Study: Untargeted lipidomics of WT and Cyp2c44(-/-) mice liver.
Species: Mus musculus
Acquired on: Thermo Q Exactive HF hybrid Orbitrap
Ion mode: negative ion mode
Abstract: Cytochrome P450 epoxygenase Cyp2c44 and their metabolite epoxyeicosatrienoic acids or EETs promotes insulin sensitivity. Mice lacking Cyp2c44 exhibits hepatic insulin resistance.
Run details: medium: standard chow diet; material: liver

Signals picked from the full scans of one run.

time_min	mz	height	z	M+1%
5.73	555.389	3.7e5	-	-
5.73	417.139	3.6e5	-	-
5.73	557.406	3.6e5	-	-
5.73	611.417	3.5e5	-	-
5.73	397.296	3.4e5	-	-
5.73	475.219	3.3e5	-	-
5.73	369.266	3.3e5	-	-
5.73	347.136	3.3e5	-	-
5.73	445.208	3.2e5	-	-
5.73	507.370	3.2e5	-	-
5.73	261.098	3.2e5	-	-
5.73	389.283	3.2e5	-	-
5.73	627.447	3.1e5	-	-
5.73	383.281	3.1e5	-	-
5.73	499.365	3.1e5	-	-
5.73	385.297	3.0e5	-	-
5.73	505.266	3.0e5	-	-
5.73	599.452	3.0e5	-	-
5.73	683.510	3.0e5	-	-
5.73	367.250	3.0e5	-	-
5.73	453.396	2.9e5	-	-
5.73	333.156	2.9e5	-	-
5.73	391.199	2.8e5	-	-
5.73	499.402	2.8e5	-	-
5.73	521.385	2.8e5	-	-
5.73	622.373	2.8e5	-	-
5.73	671.473	2.8e5	-	-
5.73	599.416	2.7e5	-	-
5.73	403.162	2.7e5	-	-
5.73	399.149	2.7e5	-	-
5.73	669.458	2.6e5	-	-
5.73	357.192	2.6e5	-	-
5.73	651.449	2.6e5	-	-
5.73	377.183	2.5e5	-	-
5.73	399.312	2.5e5	-	-
5.73	541.376	2.5e5	-	-
5.73	405.178	2.4e5	-	-
5.73	345.120	2.4e5	-	-
5.73	567.390	2.4e5	-	-
5.73	513.381	2.4e5	-	-
5.73	429.177	2.3e5	-	-
5.73	399.167	2.3e5	-	-
5.73	419.229	2.3e5	-	-
5.73	571.423	2.3e5	-	-
5.73	355.141	2.3e5	-	-
5.73	615.446	2.2e5	-	-
5.73	443.229	2.2e5	-	-
5.73	521.260	2.1e5	-	-
5.73	473.240	2.1e5	-	-
5.73	483.334	2.1e5	-	-
5.73	543.392	2.1e5	-	-
5.73	655.443	2.1e5	-	-
5.73	433.245	2.0e5	-	-
5.73	351.291	2.0e5	-	-
5.73	637.432	2.0e5	-	-
5.73	457.319	2.0e5	-	-
5.73	257.067	2.0e5	-	-
5.73	457.208	2.0e5	-	-
5.73	371.208	2.0e5	-	-
5.73	657.458	2.0e5	-	-
5.73	353.271	1.9e5	-	-
5.73	607.423	1.8e5	-	-
5.73	638.471	1.8e5	-	-
5.73	713.484	1.8e5	-	-
5.73	381.302	1.7e5	-	-
5.73	737.522	1.6e5	-	-
5.73	283.155	1.6e5	-	-
5.75	564.331	1.3e6	-	-
5.75	397.260	1.1e6	-	-
5.75	493.391	1.1e6	1	30
5.75	265.148	9.5e5	-	-
5.75	553.412	8.5e5	1	37
5.75	523.401	8.4e5	-	-
5.75	551.432	7.9e5	1	45
5.75	413.328	6.6e5	-	-
5.75	890.468	6.4e5	-	-
5.75	537.417	5.6e5	-	-
5.75	583.422	5.4e5	1	43
5.75	387.203	4.9e5	-	-
5.75	607.458	4.5e5	-	-
5.75	293.180	4.4e5	-	-
5.75	509.420	4.2e5	-	-
5.75	431.193	4.2e5	-	-
5.75	477.235	4.2e5	-	-
5.75	415.198	3.9e5	-	-
5.75	609.437	3.8e5	-	-
5.75	702.399	3.8e5	-	-
5.75	433.209	3.6e5	-	-
5.75	469.392	3.6e5	-	-
5.75	471.406	3.5e5	-	-
5.75	329.125	3.5e5	-	-
5.75	549.417	3.5e5	-	-
5.75	568.430	3.3e5	-	-
5.75	459.224	3.2e5	-	-
5.75	417.214	3.1e5	-	-
5.75	309.175	3.1e5	-	-
5.75	375.203	3.0e5	-	-
5.75	435.188	2.9e5	-	-
5.75	593.443	2.9e5	-	-
5.75	391.163	2.8e5	-	-
5.75	447.224	2.8e5	-	-
5.75	695.510	2.8e5	-	-
5.75	333.121	2.8e5	-	-
5.75	489.235	2.5e5	-	-
5.75	443.193	2.3e5	-	-
5.75	359.208	2.3e5	-	-
5.75	341.234	2.2e5	-	-
5.75	463.219	2.2e5	-	-
5.75	533.261	2.1e5	-	-
5.75	363.167	2.0e5	-	-
5.75	529.412	2.0e5	-	-
5.75	859.481	1.9e5	-	-
5.75	665.464	1.9e5	-	-
5.75	357.229	1.8e5	-	-
5.75	427.198	1.8e5	-	-
5.75	635.453	1.7e5	-	-
5.75	487.255	1.7e5	-	-
5.75	371.281	1.7e5	-	-
5.75	305.125	1.6e5	-	-
5.75	681.458	1.5e5	-	-
5.75	357.120	1.5e5	-	-
5.75	341.198	1.4e5	-	-
5.75	597.402	1.4e5	-	-
5.75	753.516	1.4e5	-	-
5.75	231.124	1.4e5	-	-
5.75	727.499	1.4e5	-	-
5.76	481.390	1.4e6	1	30
5.76	245.103	1.2e6	-	-
5.76	439.380	8.6e5	-	-
5.76	425.365	5.2e5	-	-
5.76	417.287	4.8e5	-	-
5.76	534.320	4.3e5	-	-
5.76	580.326	3.9e5	-	-
5.76	443.302	3.2e5	-	-
5.76	487.320	2.9e5	-	-
5.76	657.497	2.6e5	-	-
5.76	215.057	2.2e5	-	-
5.76	325.276	2.1e5	-	-
5.76	496.409	2.0e5	-	-
5.76	523.366	1.9e5	-	-
5.76	399.203	1.6e5	-	-
5.78	439.262	1.2e6	-	-
5.78	214.969	4.5e5	-	-
5.78	455.339	3.0e5	-	-
5.78	491.375	2.8e5	-	-
5.78	503.251	2.4e5	-	-
5.78	914.543	1.4e5	-	-
5.80	426.302	1.4e6	1	35
5.80	381.265	2.8e5	-	-
5.82	622.335	4.3e5	-	-
5.82	667.308	3.7e5	-	-
5.82	578.346	2.8e5	-	-
5.84	602.349	6.2e5	-	-
5.84	683.341	1.8e5	-	-
5.86	785.410	9.1e5	1	42
5.86	604.326	3.2e5	-	-
5.88	511.305	4.8e5	-	-
5.88	704.415	4.3e5	-	-
5.88	508.304	2.8e5	-	-
5.88	489.274	2.8e5	-	-
5.88	680.415	2.5e5	-	-
5.88	217.108	2.4e5	-	-
5.88	612.331	2.1e5	-	-
5.88	365.137	1.7e5	-	-
5.88	229.145	1.6e5	-	-
5.89	654.360	1.5e6	1	54
5.89	323.224	1.2e6	-	-
5.89	444.313	1.1e6	-	-
5.89	483.370	7.3e5	-	-
5.89	411.312	7.2e5	-	-
5.89	345.156	6.8e5	-	-
5.89	403.198	6.2e5	-	-
5.89	608.321	6.0e5	-	-
5.89	419.194	5.7e5	-	-
5.89	311.170	5.7e5	-	-
5.89	359.172	5.7e5	-	-
5.89	387.203	5.3e5	-	-
5.89	309.175	5.0e5	-	-
5.89	361.152	5.0e5	-	-
5.89	618.341	4.5e5	-	-
5.89	485.386	4.5e5	-	-
5.89	325.185	4.4e5	-	-
5.89	373.151	4.2e5	-	-
5.89	417.214	4.1e5	-	-
5.89	329.125	4.0e5	-	-
5.89	477.235	4.0e5	-	-
5.89	357.157	3.9e5	-	-
5.89	433.209	3.8e5	-	-
5.89	401.183	3.8e5	-	-
5.89	315.110	3.7e5	-	-
5.89	313.131	3.7e5	-	-
5.89	395.317	3.6e5	-	-
5.89	391.162	3.6e5	-	-
5.89	417.178	3.6e5	-	-
5.89	431.193	3.6e5	-	-
5.89	375.203	3.5e5	-	-
5.89	367.286	3.4e5	-	-
5.89	333.120	3.4e5	-	-
5.89	383.281	3.3e5	-	-
5.89	475.219	3.3e5	-	-
5.89	445.245	3.3e5	-	-
5.89	696.373	3.2e5	-	-
5.89	447.225	3.1e5	-	-
5.89	347.136	3.1e5	-	-
5.89	614.346	3.0e5	-	-
5.89	627.447	3.0e5	-	-
5.89	461.204	2.9e5	-	-
5.89	447.188	2.8e5	-	-
5.89	391.199	2.8e5	-	-
5.89	303.146	2.7e5	-	-
5.89	353.201	2.7e5	-	-
5.89	557.407	2.6e5	-	-
5.89	419.229	2.6e5	-	-
5.89	413.182	2.5e5	-	-
5.89	505.266	2.4e5	-	-
5.89	415.235	2.4e5	-	-
5.89	311.151	2.2e5	-	-
5.89	297.099	2.2e5	-	-
5.89	683.473	2.1e5	-	-
5.89	487.256	2.0e5	-	-
5.89	620.358	1.9e5	-	-
5.89	243.160	1.8e5	-	-
5.89	327.182	1.5e5	-	-
5.89	201.114	1.5e5	-	-
5.89	241.145	1.5e5	-	-
5.89	681.458	1.4e5	-	-
5.89	215.129	1.3e5	-	-
5.91	265.148	1.4e6	-	-
5.91	439.343	1.4e6	1	30
5.91	453.359	1.3e6	-	-
5.91	537.321	1.3e6	-	-
5.91	415.271	1.2e6	-	-
5.91	523.401	1.2e6	1	31
5.91	567.427	1.2e6	-	-
5.91	231.088	1.2e6	-	-
5.91	509.385	1.1e6	-	-
5.91	397.260	9.9e5	-	-
5.91	580.362	9.8e5	1	36
5.91	283.192	9.6e5	-	-
5.91	465.359	8.7e5	1	26
5.91	289.130	8.3e5	-	-
5.91	352.286	8.2e5	-	-
5.91	539.396	7.4e5	1	43
5.91	257.103	7.3e5	-	-
5.91	329.161	7.3e5	-	-
5.91	315.146	7.3e5	-	-
5.91	375.167	7.1e5	-	-
5.91	331.141	6.9e5	-	-
5.91	383.318	6.6e5	-	-
5.91	465.396	6.5e5	1	28
5.91	313.239	6.5e5	-	-
5.91	301.130	6.3e5	-	-
5.91	469.354	6.2e5	-	-
5.91	381.338	5.8e5	-	-
5.91	441.359	5.8e5	-	-
5.91	293.180	5.8e5	-	-
5.91	604.362	5.7e5	-	-
5.91	422.141	5.7e5	1	32
5.91	623.453	5.6e5	1	40
5.91	299.114	5.4e5	-	-
5.91	303.109	5.2e5	-	-
5.91	373.188	5.2e5	-	-
5.91	343.141	4.9e5	-	-
5.91	341.270	4.8e5	-	-
5.91	495.371	4.8e5	-	-
5.91	897.493	4.7e5	-	-
5.91	435.348	4.6e5	-	-
5.91	757.415	4.6e5	-	-
5.91	387.167	4.5e5	-	-
5.91	427.380	4.4e5	-	-
5.91	607.458	4.4e5	-	-
5.91	355.286	4.4e5	-	-
5.91	461.241	4.3e5	-	-
5.91	285.099	4.3e5	-	-
5.91	385.261	4.2e5	-	-
5.91	325.218	4.2e5	-	-
5.91	431.229	4.0e5	-	-
5.91	331.177	3.9e5	-	-
5.91	451.344	3.8e5	-	-
5.91	371.172	3.8e5	-	-
5.91	283.119	3.8e5	-	-
5.91	275.114	3.8e5	-	-
5.91	301.094	3.6e5	-	-
5.91	313.167	3.6e5	-	-
5.91	227.093	3.5e5	-	-
5.91	585.438	3.5e5	-	-
5.91	412.352	3.4e5	-	-
5.91	271.083	3.4e5	-	-
5.91	792.468	3.3e5	-	-
5.91	521.386	3.3e5	-	-
5.91	429.214	3.2e5	-	-
5.91	405.178	3.2e5	-	-
5.91	403.162	3.2e5	-	-
5.91	213.018	3.2e5	-	-
5.91	581.406	3.1e5	-	-
5.91	445.208	3.1e5	-	-
5.91	243.124	3.0e5	-	-
5.91	297.135	2.9e5	-	-
5.91	385.297	2.9e5	-	-
5.91	275.150	2.9e5	-	-
5.91	369.266	2.8e5	-	-
5.91	241.072	2.8e5	-	-
5.91	269.176	2.7e5	-	-
5.91	456.379	2.7e5	-	-
5.91	301.167	2.7e5	-	-
5.91	325.130	2.7e5	-	-
5.91	507.370	2.7e5	-	-
5.91	405.214	2.6e5	-	-
5.91	409.297	2.6e5	-	-
5.91	600.386	2.6e5	-	-
5.91	361.188	2.6e5	-	-
5.91	653.427	2.6e5	-	-
5.91	257.140	2.6e5	-	-
5.91	203.056	2.6e5	-	-
5.91	269.103	2.5e5	-	-
5.91	217.072	2.5e5	-	-
5.91	412.112	2.5e5	-	-
5.91	679.479	2.4e5	-	-
5.91	715.368	2.4e5	-	-
5.91	341.234	2.3e5	-	-
5.91	371.281	2.3e5	-	-
5.91	635.453	2.2e5	-	-
5.91	393.138	2.2e5	-	-
5.91	978.521	2.2e5	-	-
5.91	355.177	2.2e5	-	-
5.91	325.276	2.1e5	-	-
5.91	401.219	2.1e5	-	-
5.91	255.124	2.1e5	-	-
5.91	271.156	2.0e5	-	-
5.91	543.427	2.0e5	-	-
5.91	283.083	2.0e5	-	-
5.91	271.192	2.0e5	-	-
5.91	654.467	2.0e5	-	-
5.91	369.156	2.0e5	-	-
5.91	457.208	2.0e5	-	-
5.91	259.155	1.9e5	-	-
5.91	285.171	1.9e5	-	-
5.91	737.521	1.9e5	-	-
5.91	982.478	1.8e5	-	-
5.93	347.260	1.1e6	-	-
5.93	367.322	5.3e5	-	-
5.93	550.316	4.6e5	-	-
5.93	401.291	3.5e5	-	-
5.93	628.362	3.3e5	-	-
5.95	333.221	9.1e5	-	-
5.95	770.463	3.2e5	-	-
5.95	716.415	2.5e5	-	-
5.97	595.495	4.7e5	-	-
5.97	416.285	3.5e5	-	-
5.99	343.250	5.3e5	-	-
5.99	503.352	3.0e5	-	-
5.99	946.533	2.0e5	1	52
5.99	530.371	2.0e5	-	-
5.99	954.523	1.2e5	-	-
6.01	275.086	8.1e5	-	-
6.01	259.091	6.9e5	-	-
6.01	463.291	6.0e5	-	-
6.01	303.082	5.5e5	-	-
6.01	736.406	1.4e5	-	-
6.01	915.546	1.1e5	-	-
6.03	200.120	1.0e5	-	-
6.03	473.340	1.0e5	-	-
6.05	694.430	3.9e5	-	-
6.05	1010.510	1.2e5	-	-
6.07	415.161	5.1e5	-	-
6.08	425.328	1.1e6	1	30
6.08	479.375	6.0e5	-	-
6.08	667.479	3.4e5	-	-
6.10	387.276	1.5e6	1	22
6.10	299.260	1.2e6	-	-
6.10	725.388	1.2e6	-	-
6.10	858.478	9.4e5	1	57
6.10	754.391	9.2e5	1	63
6.10	326.765	8.7e5	-	-
6.10	730.430	7.8e5	-	-
6.10	329.718	7.1e5	-	-
6.10	739.368	6.4e5	-	-
6.10	311.170	6.1e5	-	-
6.10	642.378	6.0e5	-	-
6.10	659.660	5.9e5	-	-
6.10	413.291	5.8e5	-	-
6.10	415.271	5.1e5	-	-
6.10	479.279	5.0e5	-	-
6.10	552.436	4.8e5	-	-
6.10	918.499	4.7e5	1	55
6.10	593.443	4.7e5	-	-
6.10	695.510	4.6e5	-	-
6.10	891.471	3.9e5	-	-
6.10	431.193	3.6e5	-	-
6.10	301.094	3.5e5	-	-
6.10	475.219	3.4e5	-	-
6.10	842.483	3.2e5	-	-
6.10	474.286	3.2e5	-	-
6.10	479.299	3.1e5	-	-
6.10	247.083	2.9e5	-	-
6.10	916.483	2.8e5	-	-
6.10	385.261	2.7e5	-	-
6.10	377.274	2.6e5	-	-
6.10	399.166	2.3e5	-	-
6.12	489.306	1.2e6	-	-
